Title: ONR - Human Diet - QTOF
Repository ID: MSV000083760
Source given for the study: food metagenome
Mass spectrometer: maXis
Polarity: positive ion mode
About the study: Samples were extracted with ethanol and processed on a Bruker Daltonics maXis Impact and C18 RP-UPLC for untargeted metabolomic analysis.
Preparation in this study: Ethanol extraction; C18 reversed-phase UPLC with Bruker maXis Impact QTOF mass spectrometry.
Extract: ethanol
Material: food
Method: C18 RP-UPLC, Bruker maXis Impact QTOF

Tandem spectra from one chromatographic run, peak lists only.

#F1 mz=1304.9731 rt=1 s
<mz>683.953 685.950 701.961 702.962 703.958 704.965 711.956 713.956 1304.974</mz>
<abundance>20 10 100 13 42 5 17 7 15</abundance>

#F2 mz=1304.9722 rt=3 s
<mz>683.951 685.952 701.961 702.967 703.960 704.965 711.957 713.958 1304.974</mz>
<abundance>21 8 100 10 41 6 14 6 21</abundance>

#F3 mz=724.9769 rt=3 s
<mz>561.004 602.030 622.021 637.950 663.942 677.973 681.955 683.960 685.954 701.962 702.962 703.960 704.966 711.956 712.951 713.956 724.975</mz>
<abundance>5 7 5 4 6 5 14 16 7 100 15 43 5 31 4 14 6</abundance>

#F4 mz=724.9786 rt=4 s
<mz>540.993 582.018 602.026 637.962 681.949 683.954 685.941 701.960 702.971 703.956 704.960 711.965 712.966 713.949 724.974</mz>
<abundance>4 19 9 4 8 30 7 100 22 49 7 15 5 7 8</abundance>

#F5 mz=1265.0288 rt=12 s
<mz>90.977 158.965 226.950 362.932 430.911 644.011 645.018</mz>
<abundance>5 16 53 6 5 100 17</abundance>

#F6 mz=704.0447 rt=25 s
<mz>602.020 622.034 644.010 645.019</mz>
<abundance>10 5 100 15</abundance>

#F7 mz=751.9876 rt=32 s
<mz>129.051 148.976 150.975 158.971 160.972 540.005 560.991 582.038 602.013 644.016 683.965 685.956 701.961 702.952 703.955 705.979 711.927 711.965 729.930 751.987</mz>
<abundance>16 95 48 31 12 9 5 6 12 6 7 8 45 5 18 13 5 7 5 100</abundance>

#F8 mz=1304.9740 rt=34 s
<mz>683.951 685.944 701.961 702.964 703.961 704.964 711.958 713.954 1304.969</mz>
<abundance>19 9 100 14 43 7 17 7 21</abundance>

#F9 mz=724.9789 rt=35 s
<mz>582.023 602.017 622.039 681.958 683.953 684.943 685.948 701.962 702.967 703.956 704.956 711.962 713.953 724.979</mz>
<abundance>13 11 5 14 37 5 14 100 18 39 8 28 12 7</abundance>

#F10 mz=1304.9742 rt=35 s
<mz>683.954 685.953 701.962 702.963 703.961 704.962 711.956 713.956 1304.970</mz>
<abundance>19 9 100 14 47 5 15 9 19</abundance>

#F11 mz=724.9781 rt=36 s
<mz>582.020 602.032 663.947 681.956 683.952 685.953 701.963 702.964 703.959 704.957 711.955 712.958 724.970</mz>
<abundance>7 6 4 13 21 8 100 13 43 7 19 9 9</abundance>

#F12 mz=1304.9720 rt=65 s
<mz>683.950 685.949 701.961 702.963 703.960 704.963 711.957 713.956 1304.969</mz>
<abundance>22 10 100 14 47 6 17 7 20</abundance>

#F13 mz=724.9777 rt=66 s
<mz>582.022 602.023 663.943 681.961 683.951 685.952 701.963 702.973 703.961 704.960 711.956 713.957 724.976</mz>
<abundance>8 8 4 7 16 6 100 10 30 6 17 10 4</abundance>

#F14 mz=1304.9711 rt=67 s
<mz>683.951 685.951 701.962 702.964 703.959 704.962 711.954 713.954 1304.970</mz>
<abundance>16 9 100 14 44 6 13 9 21</abundance>

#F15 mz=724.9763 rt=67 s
<mz>582.016 602.026 637.941 661.952 663.939 681.955 683.953 685.945 701.961 702.964 703.956 711.960 713.955 724.977</mz>
<abundance>8 8 6 4 6 18 21 9 100 14 36 20 12 11</abundance>

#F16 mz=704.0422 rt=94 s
<mz>200.954 602.026 644.010 645.014 701.954</mz>
<abundance>8 21 100 9 7</abundance>

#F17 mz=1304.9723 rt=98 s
<mz>683.953 685.952 701.962 702.963 703.960 704.962 711.957 713.955 1304.972</mz>
<abundance>19 9 100 14 42 5 15 6 18</abundance>

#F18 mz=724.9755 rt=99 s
<mz>582.027 602.016 622.033 663.952 681.954 683.949 685.946 701.963 702.964 703.962 704.975 711.956 712.978 713.955</mz>
<abundance>10 9 5 6 15 21 9 100 19 49 9 22 5 12</abundance>

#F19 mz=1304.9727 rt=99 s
<mz>683.953 685.950 701.961 702.963 703.960 704.964 711.959 713.959 1304.974</mz>
<abundance>23 9 100 13 48 6 14 7 18</abundance>

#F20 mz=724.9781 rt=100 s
<mz>582.019 602.020 637.961 639.955 663.950 681.955 683.949 684.947 685.943 695.973 701.958 702.964 703.964 704.948 705.965 711.959 712.964 713.953 722.994 724.979</mz>
<abundance>10 12 6 5 5 8 26 7 17 5 100 9 32 5 4 29 5 8 4 7</abundance>

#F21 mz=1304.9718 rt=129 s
<mz>683.952 685.952 701.962 702.965 703.959 704.965 711.956 713.954 1304.972</mz>
<abundance>21 11 100 14 48 6 16 8 19</abundance>

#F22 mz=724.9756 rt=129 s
<mz>582.024 602.022 681.956 683.950 685.950 701.961 702.965 703.965 704.960 711.949 712.985 713.958 724.984</mz>
<abundance>7 15 11 24 6 100 15 46 5 22 4 5 8</abundance>

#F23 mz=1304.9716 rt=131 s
<mz>683.951 685.946 701.960 702.965 703.961 704.962 711.955 713.954 1304.976</mz>
<abundance>20 8 100 16 46 7 16 7 18</abundance>

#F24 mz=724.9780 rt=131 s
<mz>582.014 602.022 637.955 639.947 681.947 683.954 684.965 685.951 701.960 702.964 703.959 704.957 711.958 713.956 724.975</mz>
<abundance>8 9 5 6 12 22 6 11 100 12 33 5 18 7 8</abundance>

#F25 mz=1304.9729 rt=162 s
<mz>683.951 685.950 701.962 702.962 703.960 704.958 711.956 713.954 1304.973</mz>
<abundance>19 8 100 14 49 5 13 7 19</abundance>

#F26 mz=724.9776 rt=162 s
<mz>582.018 602.028 637.961 681.964 682.960 683.955 685.951 701.887 701.961 702.968 703.960 704.967 711.957 713.958 724.976</mz>
<abundance>7 8 5 11 5 24 13 5 100 16 41 6 20 6 6</abundance>

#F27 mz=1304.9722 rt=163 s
<mz>683.952 685.952 701.961 702.967 703.961 704.965 711.958 713.953 1304.974</mz>
<abundance>22 8 100 11 40 6 17 6 17</abundance>

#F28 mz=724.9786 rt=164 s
<mz>582.016 602.031 663.944 681.955 683.950 685.964 701.961 702.965 703.963 711.960 712.959 724.976</mz>
<abundance>11 6 4 8 24 10 100 9 47 25 4 8</abundance>

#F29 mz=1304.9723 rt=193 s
<mz>683.948 685.946 701.961 702.965 703.959 704.965 711.956 713.956 1304.973</mz>
<abundance>18 8 100 15 40 5 14 6 19</abundance>

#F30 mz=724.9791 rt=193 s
<mz>561.012 582.017 602.032 637.954 677.976 681.959 683.954 685.953 701.961 702.970 703.961 704.957 705.989 711.961 713.970 724.983</mz>
<abundance>5 9 11 6 5 13 29 9 100 13 38 5 6 22 6 5</abundance>

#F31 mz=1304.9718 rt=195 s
<mz>683.951 685.947 701.960 702.961 703.960 704.960 711.951 712.959 713.962 1304.977</mz>
<abundance>18 10 100 12 39 5 19 4 7 17</abundance>

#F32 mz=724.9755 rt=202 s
<mz>560.992 582.024 602.040 637.950 663.938 665.943 681.955 683.952 685.951 701.962 702.965 703.962 704.964 711.955 713.960</mz>
<abundance>4 10 5 8 6 4 10 20 9 100 17 43 13 19 13</abundance>

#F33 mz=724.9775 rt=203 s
<mz>602.029 663.953 665.947 681.955 683.951 684.954 685.941 701.961 702.970 703.963 704.963 711.954 712.959 713.957 724.984</mz>
<abundance>4 4 5 8 22 7 6 100 18 32 5 27 6 6 5</abundance>

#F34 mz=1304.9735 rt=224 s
<mz>683.954 685.950 701.961 702.960 703.959 704.966 711.959 713.952 1304.970</mz>
<abundance>17 11 100 14 39 4 14 7 25</abundance>

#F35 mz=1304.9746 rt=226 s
<mz>683.953 685.945 701.961 702.962 703.960 704.969 711.955 713.955 1304.963</mz>
<abundance>22 9 100 15 42 5 17 6 15</abundance>

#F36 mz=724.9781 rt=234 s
<mz>582.023 602.016 637.935 663.945 681.950 683.949 684.954 685.953 701.962 702.962 703.959 704.958 711.954 713.949 724.976</mz>
<abundance>10 8 4 6 14 23 11 10 100 14 39 5 16 7 6</abundance>

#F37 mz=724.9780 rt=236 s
<mz>540.994 582.022 602.018 663.962 681.965 683.950 685.951 701.963 702.966 703.961 704.968 711.954 712.965 713.961 724.969</mz>
<abundance>5 4 8 5 11 26 14 100 18 38 4 25 4 13 9</abundance>

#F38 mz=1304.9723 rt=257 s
<mz>683.952 684.952 685.955 701.962 702.962 703.958 704.965 711.955 713.952 1304.978</mz>
<abundance>23 5 8 100 10 39 6 11 7 20</abundance>

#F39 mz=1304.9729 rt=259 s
<mz>683.952 685.948 701.961 702.964 703.961 704.962 711.955 712.959 713.961 1304.983</mz>
<abundance>18 7 100 11 36 7 18 5 7 19</abundance>

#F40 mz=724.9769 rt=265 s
<mz>582.014 602.021 681.953 683.955 685.954 701.960 702.965 703.962 711.954 712.953 713.962 724.979</mz>
<abundance>12 12 14 27 10 100 18 48 23 5 10 5</abundance>

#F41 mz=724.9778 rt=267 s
<mz>582.012 583.018 602.018 663.952 681.949 683.956 684.957 685.950 701.963 702.963 703.961 704.969 711.951 713.958 724.972</mz>
<abundance>10 5 6 5 7 23 6 17 100 10 53 7 22 12 9</abundance>

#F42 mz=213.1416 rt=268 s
<mz>95.006 111.037 112.037 113.016 127.032 129.048 130.048 131.026 145.042 177.083 179.099 195.132 197.111 213.141</mz>
<abundance>19 60 5 26 13 100 9 11 30 6 13 19 5 10</abundance>

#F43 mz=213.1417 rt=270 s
<mz>77.003 84.958 90.902 95.005 96.007 100.019 111.037 112.040 113.016 127.033 129.048 130.049 131.027 145.044 149.940 151.067 195.094 195.130 196.134 213.141</mz>
<abundance>5 7 4 15 5 8 70 4 22 20 100 14 13 25 8 5 5 11 7 18</abundance>

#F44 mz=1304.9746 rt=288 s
<mz>683.952 685.952 701.962 702.966 703.960 704.957 711.954 713.950 1304.970</mz>
<abundance>19 11 100 13 50 7 15 5 24</abundance>

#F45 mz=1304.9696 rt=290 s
<mz>681.954 683.953 685.951 701.962 702.963 703.959 704.968 711.958 713.965 1304.978</mz>
<abundance>4 20 9 100 13 43 7 15 7 13</abundance>

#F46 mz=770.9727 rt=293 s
<mz>540.008 602.022 603.032 622.028 667.955 685.959 686.961 687.957 688.958 689.954 729.874 729.951 730.941 731.936 732.959 733.945 747.957 748.965 749.955 750.960</mz>
<abundance>8 26 8 16 6 100 18 52 11 31 5 39 9 15 7 21 32 6 23 5</abundance>

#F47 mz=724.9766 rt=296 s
<mz>540.007 582.012 602.014 619.948 681.953 683.951 685.950 686.955 701.958 702.962 703.957 704.959 711.952 712.962 713.956 724.977</mz>
<abundance>4 13 12 6 15 39 11 4 100 21 52 5 33 5 8 7</abundance>

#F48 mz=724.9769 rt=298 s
<mz>582.014 602.026 622.034 637.953 639.952 681.960 683.947 685.948 701.962 702.962 703.960 704.964 711.955 713.960 724.979</mz>
<abundance>8 7 6 4 4 9 28 10 100 19 47 10 26 13 5</abundance>

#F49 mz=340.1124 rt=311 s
<mz>84.082 193.102 205.103 216.094 231.115 276.174 277.177 338.099 340.111</mz>
<abundance>5 6 4 6 6 100 19 7 28</abundance>

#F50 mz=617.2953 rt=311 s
<mz>276.175 289.945 331.953 340.112 341.116 342.110 343.113 393.967 413.977 415.973 455.987 457.984 475.993 477.989 540.006 558.017</mz>
<abundance>15 5 7 100 20 41 7 14 12 12 14 5 15 24 66 19</abundance>

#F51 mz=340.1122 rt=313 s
<mz>100.933 118.944 121.965 146.933 170.872 186.868 193.096 276.175 277.181 338.098 340.113</mz>
<abundance>10 8 6 5 8 8 9 100 24 9 23</abundance>
